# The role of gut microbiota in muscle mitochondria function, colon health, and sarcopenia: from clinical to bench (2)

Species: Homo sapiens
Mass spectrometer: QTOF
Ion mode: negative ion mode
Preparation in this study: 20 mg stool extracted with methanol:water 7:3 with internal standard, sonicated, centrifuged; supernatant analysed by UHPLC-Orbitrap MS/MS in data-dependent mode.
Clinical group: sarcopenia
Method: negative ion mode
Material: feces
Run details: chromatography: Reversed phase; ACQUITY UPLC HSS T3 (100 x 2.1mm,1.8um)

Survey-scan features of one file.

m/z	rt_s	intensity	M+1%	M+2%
209.949	360	3.1e3	-	-
257.082	361	3.0e3	18	-
257.819	362	4.9e3	-	-
221.843	362	3.4e3	-	-
229.144	363	4.1e3	12	-
448.306	364	1.0e4	20	4
185.118	364	1.8e3	-	-
187.134	365	5.6e3	-	-
465.249	367	3.9e4	20	3
421.259	367	6.3e3	25	-
528.243	367	4.9e3	25	-
257.082	367	9.2e3	13	-
471.243	370	5.2e5	24	5
161.036	370	9.4e3	8	-
493.223	370	3.0e3	31	-
556.218	370	2.9e3	26	-
407.280	371	8.0e4	19	2
443.256	371	2.4e4	18	25
815.566	371	1.5e4	45	9
470.275	371	1.2e4	-	-
568.120	371	3.6e3	23	95
879.527	371	2.3e3	57	16
463.232	376	4.0e3	21	-
427.178	378	4.8e3	24	8
469.226	378	1.8e4	19	-
811.536	379	2.4e5	48	9
405.265	379	2.2e5	18	2
441.241	379	9.7e4	16	22
468.259	379	2.7e4	22	4
61.989	379	1.5e4	-	-
566.104	379	3.2e3	25	91
833.515	379	3.0e3	50	15
490.241	379	3.7e3	23	-
465.285	382	7.6e3	24	-
553.319	382	2.9e3	32	-
403.248	384	3.0e3	33	-
367.157	384	5.9e3	20	-
487.235	384	2.6e3	25	-
219.845	386	4.9e3	-	-
257.819	387	4.1e3	9	-
221.843	388	2.9e3	-	-
800.405	389	4.7e3	34	12
773.385	389	3.5e3	40	31
797.430	389	3.5e3	40	13
255.821	391	4.0e3	-	-
217.003	391	3.3e3	-	-
219.978	392	2.4e3	-	-
385.131	393	4.0e3	20	-
467.300	396	3.5e3	27	-
407.279	396	3.4e3	22	-
443.255	396	2.3e3	21	27
397.204	397	4.1e3	28	-
451.269	399	6.9e3	21	4
514.264	399	1.9e3	28	-
469.226	400	1.8e4	20	-
520.326	401	4.2e3	28	-
239.059	401	7.1e3	20	10
223.028	401	5.8e3	-	-
467.210	402	2.8e3	30	-
201.149	403	6.3e3	-	-
375.184	404	7.6e3	18	5
209.949	404	5.0e3	-	-
199.134	405	2.0e3	-	-
227.128	406	5.5e3	10	-
399.148	407	6.2e4	13	4
469.226	410	1.5e4	22	-
227.129	411	3.3e4	9	1
183.139	412	1.9e3	-	-
405.263	412	3.0e3	23	-
441.240	413	2.0e3	25	-
813.550	413	2.7e4	40	-
468.259	413	5.2e3	23	-
568.120	413	2.7e3	23	91
520.327	413	2.1e3	35	-
815.568	414	5.8e5	53	12
470.276	414	1.6e5	20	2
443.257	414	1.6e5	18	24
407.280	414	1.5e5	18	2
61.989	414	2.6e4	-	-
837.547	414	1.0e4	42	11
507.204	414	8.9e3	29	9
879.526	414	2.0e3	47	21
799.571	415	8.4e3	40	12
492.256	415	3.5e3	25	-
391.285	415	1.3e4	19	-
479.300	416	4.2e3	25	-
195.811	417	5.8e3	-	-
448.305	418	5.4e3	22	-
531.298	419	3.7e3	27	8
257.819	419	2.8e3	-	-
219.977	419	2.3e3	-	-
219.845	420	3.0e3	-	-
471.242	420	7.4e4	17	4
209.949	421	4.4e3	-	-
217.003	421	3.0e3	-	-
255.821	421	2.9e3	-	-
221.843	421	2.2e3	-	-
197.808	423	6.7e3	-	-
199.804	423	3.4e3	-	-
451.306	424	4.5e4	21	3
476.262	424	4.2e3	24	-
552.125	424	3.4e3	29	93
799.570	424	2.3e3	52	-
783.578	425	3.9e5	52	11
391.285	425	1.1e5	18	2
427.262	425	8.4e4	17	22
553.320	425	4.4e4	22	5
491.209	425	1.2e4	27	-
61.989	425	9.4e3	-	-
454.280	425	5.8e3	28	-
805.558	425	4.8e3	42	10
449.243	426	2.0e3	32	-
322.122	430	1.3e4	15	4
257.819	430	2.7e3	-	-
219.845	431	2.8e3	-	-
255.821	431	2.5e3	-	-
399.220	433	1.9e3	23	-
389.269	435	5.0e4	18	-
779.544	435	3.5e3	43	27
425.245	435	2.5e3	23	-
427.215	435	2.3e3	28	-
407.279	438	2.4e3	30	-
215.165	438	6.5e3	12	-
506.347	438	2.2e3	28	-
209.949	440	5.5e3	-	-
217.003	441	3.4e3	-	-
389.269	443	2.2e4	17	-
425.245	443	3.8e3	24	34
391.285	448	3.5e4	17	-
471.241	448	9.6e3	21	6
506.347	448	2.1e3	32	-
451.305	449	6.5e3	23	6
783.574	449	6.4e3	39	8
781.559	450	1.8e4	36	-
389.269	451	6.7e4	17	-
779.545	451	4.3e4	36	-
449.290	451	2.2e4	21	-
425.246	451	1.6e4	19	-
474.246	451	2.5e3	21	-
391.285	453	5.3e4	16	3
427.260	453	1.6e4	19	25
784.578	453	2.0e3	28	-
437.240	454	4.2e3	28	-
424.246	459	7.5e3	33	8
389.269	459	2.3e4	19	-
157.123	462	3.8e3	12	-
219.977	462	2.6e3	-	-
535.399	463	5.7e3	28	-
511.354	463	3.2e3	36	32
473.217	464	3.8e3	29	-
436.335	465	2.3e3	-	-
387.253	468	2.3e3	28	-
438.261	469	2.0e3	20	-
171.139	469	2.3e3	-	-
209.949	470	6.4e3	17	-
229.181	472	4.1e3	-	-
427.178	474	5.5e3	20	6
453.231	478	6.3e4	19	4
438.262	479	2.2e4	17	2
450.261	481	2.1e3	23	-
783.577	487	1.5e5	45	8
391.285	487	5.2e4	17	2
427.261	487	4.0e4	16	24
451.306	487	2.6e4	21	3
491.209	487	1.3e4	30	6
805.557	487	3.4e3	45	16
476.262	487	2.9e3	28	-
438.262	489	3.5e4	17	2
209.949	493	5.4e3	-	-
243.899	493	5.4e3	-	-
245.895	493	1.9e3	-	-
185.154	495	1.9e3	-	-
135.895	496	2.1e3	-	-
783.577	497	1.4e5	44	7
391.285	497	1.1e5	17	2
427.262	497	8.7e4	16	23
454.280	497	1.6e4	25	3
805.557	497	2.5e3	48	-
491.209	498	2.6e4	26	6
61.989	498	1.1e4	-	-
115.921	498	2.7e3	-	-
434.266	498	2.5e3	19	-
781.560	499	4.1e3	48	-
134.895	500	2.6e4	-	-
136.892	500	7.3e3	11	-
425.245	500	3.9e3	26	-
389.269	500	7.4e3	23	-
452.264	500	3.6e3	22	-
436.337	501	1.5e5	39	6
499.332	501	7.9e4	36	6
536.261	501	2.5e4	48	13
873.679	501	2.2e4	-	-
874.684	501	2.0e4	34	10
472.312	501	3.3e3	45	32
550.328	501	3.1e3	-	-
521.313	501	2.1e3	44	-
315.253	501	2.0e3	-	-
578.344	503	3.1e3	29	-
581.319	503	2.7e3	26	-
551.303	503	4.7e3	28	9
185.154	508	2.0e3	-	-
452.277	509	2.0e3	21	-
449.326	509	2.4e3	33	-
118.920	510	3.2e3	-	-
243.196	511	2.5e3	-	-
209.949	513	3.6e3	19	-
972.769	516	5.7e3	48	13
1027.708	516	1.9e3	56	31
945.749	516	1.9e3	58	53
415.280	517	7.0e3	20	-
533.383	518	3.0e3	41	-
295.227	520	2.5e3	24	-
452.278	521	4.8e4	14	2
552.202	521	2.6e3	39	-
800.623	524	2.1e3	45	-
554.344	526	5.1e3	24	11
557.319	526	3.7e3	23	-
271.227	527	6.9e3	15	-
537.324	528	1.3e4	25	6
243.899	528	4.6e3	-	-
295.227	533	2.5e3	25	-
209.949	536	2.7e3	-	-
478.292	539	3.0e3	32	-
345.243	542	1.3e4	-	-
429.296	545	3.9e3	22	-
346.246	545	2.9e3	14	-
297.243	555	1.7e4	17	2
116.929	557	5.5e4	-	-
375.289	557	4.1e3	25	-
535.308	561	2.6e3	31	-
114.934	573	1.9e3	-	-
249.186	578	6.4e3	18	-
117.929	578	5.2e3	-	-
295.227	579	3.2e3	21	-
537.323	579	4.6e3	-	-
411.266	584	2.1e3	24	29
375.290	585	9.6e3	23	-
435.310	585	2.9e3	34	-
751.585	585	2.2e3	45	-
295.264	587	2.4e3	18	-
299.259	591	1.2e5	13	1
134.895	591	9.8e4	-	-
335.235	591	1.7e4	16	24
135.895	591	5.8e3	-	-
132.900	591	2.7e3	-	-
384.236	591	2.4e3	25	-
136.892	591	2.5e4	-	-
137.892	591	1.8e3	-	-
213.186	599	2.4e3	13	-
265.147	602	6.3e3	13	-
333.219	605	2.1e3	19	31
297.243	606	3.1e4	14	-
271.227	610	5.5e3	14	-
868.685	612	3.9e3	47	12
923.625	612	3.2e3	58	19
389.245	624	6.6e3	19	26
413.290	624	3.6e3	23	-
301.217	625	1.5e4	18	2
277.216	630	4.7e3	16	-
283.263	633	1.4e4	18	-
136.892	635	2.9e4	9	-
132.900	636	3.1e3	-	-
135.895	636	7.8e3	-	-
134.895	636	1.1e5	-	-
303.232	647	2.2e3	29	-
161.914	661	6.5e3	-	-
134.895	662	1.3e5	-	-
136.892	662	3.4e4	-	-
115.921	662	1.0e4	-	-
135.895	662	8.9e3	-	-
132.900	662	3.4e3	-	-
137.892	662	2.8e3	-	-
279.232	662	2.0e3	20	-
114.949	662	3.4e3	-	-
158.939	663	3.6e4	11	2
99.926	663	1.5e4	11	3
379.157	663	4.6e3	28	-
391.260	663	2.5e3	21	24
429.192	663	2.1e3	-	-
362.939	683	4.9e3	-	-
154.973	691	6.2e3	-	-
134.894	693	4.4e4	-	-
136.891	693	1.2e4	10	3
498.914	701	2.7e3	-	-
135.895	702	3.8e3	-	-
158.939	703	1.7e4	11	3
381.172	703	4.9e3	26	-
1035.990	706	6.6e3	-	-
281.247	710	3.1e3	-	-
1034.990	713	7.3e4	-	-
384.934	713	2.2e3	-	-
1033.988	715	4.0e5	-	-
68.996	715	8.9e3	-	-
378.917	715	2.9e3	-	-
112.986	719	1.2e5	-	-
248.960	720	8.5e3	-	-
116.929	724	9.6e4	-	-
158.939	724	2.5e4	11	3
99.926	724	1.4e4	10	3
117.928	724	7.4e3	-	-
146.966	724	3.5e3	-	-
114.949	724	2.1e3	-	-
118.926	724	1.8e3	-	-
114.934	725	3.3e3	-	-
61.989	725	3.0e3	-	-
143.991	725	3.6e3	-	-
305.022	726	1.6e4	-	-
387.025	726	1.4e4	-	-
223.020	726	8.4e3	-	-
469.028	726	7.3e3	-	-
551.030	726	3.4e3	-	-
194.988	726	2.6e3	-	-
141.017	726	1.2e5	3	1
417.321	726	3.6e4	16	2
59.015	726	1.8e4	-	-
281.248	726	4.0e3	20	-
402.999	726	2.6e3	-	-
363.250	726	2.4e3	19	-
118.919	727	4.6e4	-	-
102.924	727	2.4e3	-	-
299.005	728	4.0e3	8	-
393.276	728	3.4e3	24	30
283.028	728	2.3e3	27	-
201.025	728	2.7e4	13	10
359.014	729	1.8e4	16	13
343.037	729	9.6e3	34	31
517.002	729	4.3e3	24	20
456.994	729	2.8e3	17	12
217.003	730	1.8e5	4	1
532.980	730	1.6e4	11	10
173.013	730	8.0e3	-	-
690.968	730	4.6e3	18	14
378.983	730	4.5e3	15	-
614.982	730	2.7e3	15	22
374.992	730	6.6e4	6	9
392.964	730	6.2e3	15	38
550.952	730	3.0e3	18	41
220.995	730	1.9e3	-	-
234.975	731	1.5e4	8	34
410.936	731	3.1e3	16	85
980.013	734	2.1e3	21	-
219.978	737	2.7e3	-	-
194.928	738	3.7e3	-	-
192.958	740	2.9e3	-	-
219.848	741	2.9e3	-	-
134.894	742	4.0e3	-	-
153.868	742	2.7e3	-	-
164.837	742	4.4e3	-	-
197.808	743	3.9e4	-	-
195.811	743	3.3e4	-	-
99.926	743	1.7e4	10	4
199.805	743	1.6e4	-	-
160.842	743	1.5e4	3	99
117.929	743	9.9e3	-	-
201.802	743	2.6e3	-	-
118.927	743	2.1e3	-	-
116.929	743	1.2e5	-	-
114.934	743	3.4e3	-	-
209.949	745	4.6e3	18	16
243.899	745	2.8e3	-	-
225.926	745	2.0e3	-	-
217.003	747	2.9e3	-	-
255.821	747	2.2e3	-	-
257.819	748	2.3e3	-	-
219.978	748	2.1e3	-	-
219.851	755	3.4e3	-	-
221.849	755	2.9e3	-	-
141.868	756	1.9e3	-	-
194.928	763	6.8e3	-	-
292.895	763	2.5e3	-	-
216.909	764	3.9e3	-	-
79.958	764	3.6e4	-	-
98.957	764	2.3e4	-	-
97.960	764	3.7e3	-	-
232.874	764	3.1e3	-	-
96.961	765	8.5e5	-	-
247.839	767	4.5e3	-	-
254.856	771	2.2e3	-	-
210.900	771	1.9e3	-	-
